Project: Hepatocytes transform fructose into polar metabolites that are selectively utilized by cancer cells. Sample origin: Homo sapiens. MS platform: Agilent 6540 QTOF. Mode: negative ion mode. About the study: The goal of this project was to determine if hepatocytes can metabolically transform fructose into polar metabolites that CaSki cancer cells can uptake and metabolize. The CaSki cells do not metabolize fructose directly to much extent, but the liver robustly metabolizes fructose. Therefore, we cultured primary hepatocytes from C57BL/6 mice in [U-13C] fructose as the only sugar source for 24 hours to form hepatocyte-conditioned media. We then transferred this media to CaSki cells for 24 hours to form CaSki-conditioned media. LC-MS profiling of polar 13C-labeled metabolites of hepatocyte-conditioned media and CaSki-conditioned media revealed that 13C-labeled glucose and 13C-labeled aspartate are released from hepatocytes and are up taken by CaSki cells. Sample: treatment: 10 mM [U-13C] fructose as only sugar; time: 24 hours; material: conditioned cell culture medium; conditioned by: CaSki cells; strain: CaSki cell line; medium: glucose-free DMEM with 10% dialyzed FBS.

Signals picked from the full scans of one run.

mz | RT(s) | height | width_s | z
455.064 | 425 | 6.7e2 | 19 | -
86.053 | 425 | 6.6e2 | 19 | -
283.063 | 426 | 1.9e3 | 11 | -
564.235 | 426 | 1.5e3 | 27 | -
125.055 | 426 | 8.9e2 | 12 | -
282.092 | 426 | 8.8e2 | 6 | -
139.014 | 426 | 8.5e2 | 8 | -
312.992 | 426 | 7.4e2 | 36 | -
237.126 | 426 | 7.3e2 | 20 | -
90.099 | 426 | 6.6e2 | 12 | -
497.252 | 426 | 5.7e2 | 12 | -
278.121 | 426 | 5.5e2 | 14 | -
60.016 | 427 | 1.7e3 | 25 | -
128.002 | 427 | 5.9e2 | 16 | -
270.092 | 427 | 5.8e2 | 18 | -
104.059 | 428 | 1.5e3 | 25 | -
58.030 | 428 | 9.6e2 | 71 | -
325.188 | 428 | 9.5e2 | 36 | -
329.103 | 428 | 9.3e2 | 20 | -
130.969 | 428 | 7.5e2 | 10 | -
376.144 | 428 | 7.2e2 | 12 | -
131.991 | 428 | 7.2e2 | 8 | -
312.025 | 428 | 7.0e2 | 11 | -
115.076 | 428 | 6.9e2 | 11 | -
280.066 | 428 | 6.4e2 | 13 | -
339.202 | 428 | 5.8e2 | 6 | -
644.970 | 428 | 5.8e2 | 43 | -
114.021 | 429 | 1.4e3 | 18 | -
182.071 | 429 | 9.8e2 | 9 | -
258.013 | 429 | 9.0e2 | 7 | -
135.948 | 429 | 8.3e2 | 7 | -
126.904 | 429 | 5.5e2 | 33 | -
423.212 | 430 | 1.5e3 | 35 | -
442.072 | 430 | 8.8e2 | 14 | -
362.019 | 430 | 7.1e2 | 16 | -
417.107 | 430 | 6.2e2 | 9 | -
290.992 | 430 | 6.0e2 | 33 | -
424.200 | 431 | 1.0e3 | 25 | -
139.009 | 431 | 9.0e2 | 13 | -
331.012 | 431 | 8.8e2 | 12 | -
372.168 | 431 | 7.8e2 | 17 | -
598.181 | 431 | 6.0e2 | 7 | -
238.025 | 431 | 5.9e2 | 13 | -
405.107 | 432 | 1.4e3 | 8 | -
364.148 | 432 | 1.2e3 | 14 | -
406.110 | 432 | 1.1e3 | 7 | -
87.026 | 432 | 9.5e2 | 25 | -
294.179 | 432 | 8.3e2 | 18 | -
311.168 | 432 | 7.4e2 | 12 | -
295.092 | 432 | 7.0e2 | 15 | -
311.068 | 433 | 1.8e3 | 15 | -
280.989 | 433 | 9.0e2 | 27 | -
360.133 | 433 | 8.6e2 | 9 | -
376.129 | 433 | 6.8e2 | 8 | -
374.986 | 433 | 6.0e2 | 8 | -
202.053 | 434 | 1.8e3 | 17 | -
250.070 | 434 | 1.6e3 | 6 | -
258.016 | 434 | 1.3e3 | 12 | -
437.055 | 434 | 1.3e3 | 6 | -
294.182 | 434 | 1.1e3 | 71 | -
212.837 | 434 | 9.1e2 | 16 | -
459.037 | 434 | 8.1e2 | 12 | -
421.083 | 434 | 8.0e2 | 11 | -
982.012 | 434 | 6.6e2 | 9 | -
113.026 | 434 | 5.4e2 | 7 | -
230.991 | 435 | 1.1e3 | 16 | -
273.994 | 435 | 8.3e2 | 7 | -
294.082 | 435 | 7.9e2 | 6 | -
180.991 | 435 | 6.7e2 | 6 | -
315.039 | 435 | 6.5e2 | 8 | -
324.076 | 435 | 5.6e2 | 11 | -
435.805 | 435 | 5.5e2 | 11 | -
594.963 | 436 | 7.6e2 | 7 | -
337.020 | 436 | 7.6e2 | 12 | -
140.989 | 437 | 8.3e2 | 8 | -
349.016 | 437 | 6.3e2 | 13 | -
395.111 | 438 | 8.5e2 | 5 | -
475.135 | 438 | 6.8e2 | 15 | -
431.125 | 438 | 5.8e2 | 12 | -
437.804 | 439 | 7.7e2 | 50 | -
98.025 | 439 | 5.7e2 | 13 | -
103.998 | 439 | 5.5e2 | 7 | -
373.185 | 440 | 1.8e3 | 8 | -
188.987 | 440 | 1.5e3 | 25 | -
211.079 | 440 | 1.2e3 | 13 | -
106.006 | 440 | 1.1e3 | 77 | -
115.003 | 440 | 6.7e2 | 30 | -
127.999 | 440 | 5.8e2 | 19 | -
140.073 | 441 | 9.1e2 | 8 | -
57.033 | 441 | 7.6e2 | 24 | -
216.833 | 441 | 7.4e2 | 12 | -
237.127 | 441 | 7.2e2 | 9 | -
151.000 | 442 | 1.8e3 | 118 | -
211.075 | 442 | 1.1e3 | 15 | -
544.972 | 442 | 7.5e2 | 43 | -
266.019 | 442 | 7.2e2 | 10 | -
180.993 | 442 | 6.7e2 | 10 | -
438.967 | 442 | 6.2e2 | 14 | -
276.106 | 442 | 6.1e2 | 7 | -
129.054 | 442 | 6.0e2 | 4 | -
294.078 | 444 | 9.2e2 | 9 | -
283.072 | 445 | 8.3e2 | 8 | -
480.265 | 445 | 7.7e2 | 12 | -
150.098 | 445 | 7.5e2 | 19 | -
149.007 | 445 | 5.8e2 | 12 | -
426.845 | 445 | 5.4e2 | 9 | -
133.016 | 446 | 8.7e2 | 24 | -
135.042 | 446 | 8.5e2 | 6 | -
161.088 | 446 | 8.0e2 | 7 | -
327.098 | 446 | 6.2e2 | 6 | -
139.003 | 446 | 5.5e2 | 6 | -
444.977 | 447 | 1.7e3 | 55 | -
284.271 | 447 | 1.3e3 | 59 | -
544.966 | 447 | 9.2e2 | 8 | -
256.238 | 448 | 1.4e3 | 40 | -
140.986 | 448 | 1.1e3 | 16 | -
178.844 | 448 | 1.0e3 | 23 | -
197.060 | 449 | 1.3e3 | 7 | -
147.033 | 449 | 9.3e2 | 25 | -
103.002 | 449 | 8.7e2 | 18 | -
487.297 | 449 | 6.8e2 | 17 | -
488.964 | 449 | 6.4e2 | 23 | -
384.153 | 449 | 5.6e2 | 14 | -
338.910 | 450 | 9.2e2 | 53 | -
395.136 | 450 | 7.2e2 | 7 | -
281.250 | 450 | 6.2e2 | 17 | -
117.050 | 451 | 1.8e3 | 6 | -
214.835 | 451 | 1.2e3 | 98 | -
260.906 | 451 | 1.2e3 | 17 | -
236.864 | 451 | 1.0e3 | 13 | -
594.964 | 451 | 5.6e2 | 17 | -
128.036 | 452 | 1.4e3 | 58 | -
322.984 | 452 | 7.2e2 | 8 | -
311.171 | 452 | 6.7e2 | 24 | -
196.939 | 452 | 5.9e2 | 8 | -
105.938 | 452 | 5.9e2 | 10 | -
168.048 | 452 | 5.5e2 | 7 | -
132.868 | 453 | 9.8e2 | 11 | -
317.133 | 455 | 9.9e2 | 7 | -
95.063 | 455 | 7.6e2 | 20 | -
119.034 | 455 | 7.3e2 | 5 | -
338.970 | 455 | 6.4e2 | 6 | -
227.207 | 455 | 6.0e2 | 12 | -
982.012 | 456 | 8.1e2 | 8 | -
438.969 | 456 | 7.8e2 | 15 | -
216.830 | 456 | 5.5e2 | 5 | -
488.968 | 457 | 6.8e2 | 25 | -
239.140 | 457 | 6.2e2 | 16 | -
282.984 | 457 | 5.9e2 | 9 | -
161.954 | 458 | 1.3e3 | 28 | -
435.808 | 459 | 6.4e2 | 29 | -
320.846 | 459 | 5.9e2 | 14 | -
212.914 | 460 | 1.2e3 | 23 | -
236.864 | 460 | 1.1e3 | 23 | -
204.916 | 460 | 9.7e2 | 39 | -
237.126 | 460 | 8.5e2 | 28 | -
135.949 | 460 | 6.9e2 | 7 | -
589.116 | 460 | 5.7e2 | 13 | -
280.987 | 461 | 1.2e3 | 24 | -
200.943 | 461 | 1.0e3 | 35 | -
212.835 | 461 | 9.8e2 | 8 | -
237.132 | 462 | 9.7e2 | 10 | -
102.056 | 462 | 8.3e2 | 10 | -
184.932 | 462 | 7.8e2 | 20 | -
282.989 | 462 | 7.1e2 | 25 | -
288.102 | 462 | 7.1e2 | 5 | -
250.085 | 463 | 1.7e3 | 7 | -
166.961 | 463 | 1.3e3 | 41 | -
212.839 | 463 | 9.6e2 | 58 | -
266.015 | 463 | 8.7e2 | 7 | -
211.082 | 463 | 8.3e2 | 9 | -
186.092 | 464 | 1.1e3 | 15 | -
383.181 | 464 | 9.7e2 | 12 | -
350.870 | 465 | 8.9e2 | 9 | -
168.057 | 465 | 8.1e2 | 8 | -
358.802 | 465 | 6.7e2 | 24 | -
304.136 | 465 | 5.6e2 | 9 | -
398.798 | 465 | 5.4e2 | 18 | -
352.134 | 466 | 6.9e2 | 13 | -
330.119 | 466 | 6.2e2 | 5 | -
164.044 | 467 | 1.5e3 | 13 | -
116.072 | 467 | 8.7e2 | 8 | -
352.142 | 467 | 7.9e2 | 8 | -
200.906 | 467 | 7.8e2 | 17 | -
191.002 | 467 | 7.5e2 | 10 | -
426.838 | 467 | 7.2e2 | 37 | -
437.812 | 467 | 6.0e2 | 9 | -
480.738 | 467 | 6.0e2 | 10 | -
238.927 | 467 | 5.7e2 | 10 | -
117.050 | 468 | 1.6e3 | 15 | -
212.914 | 468 | 1.4e3 | 23 | -
185.188 | 468 | 8.2e2 | 4 | -
544.967 | 468 | 7.4e2 | 11 | -
117.962 | 469 | 1.2e3 | 48 | -
338.973 | 469 | 8.2e2 | 10 | -
339.206 | 469 | 5.7e2 | 8 | -
220.890 | 471 | 1.7e3 | 64 | -
138.943 | 471 | 1.1e3 | 47 | -
176.847 | 471 | 8.9e2 | 15 | -
239.140 | 471 | 7.0e2 | 11 | -
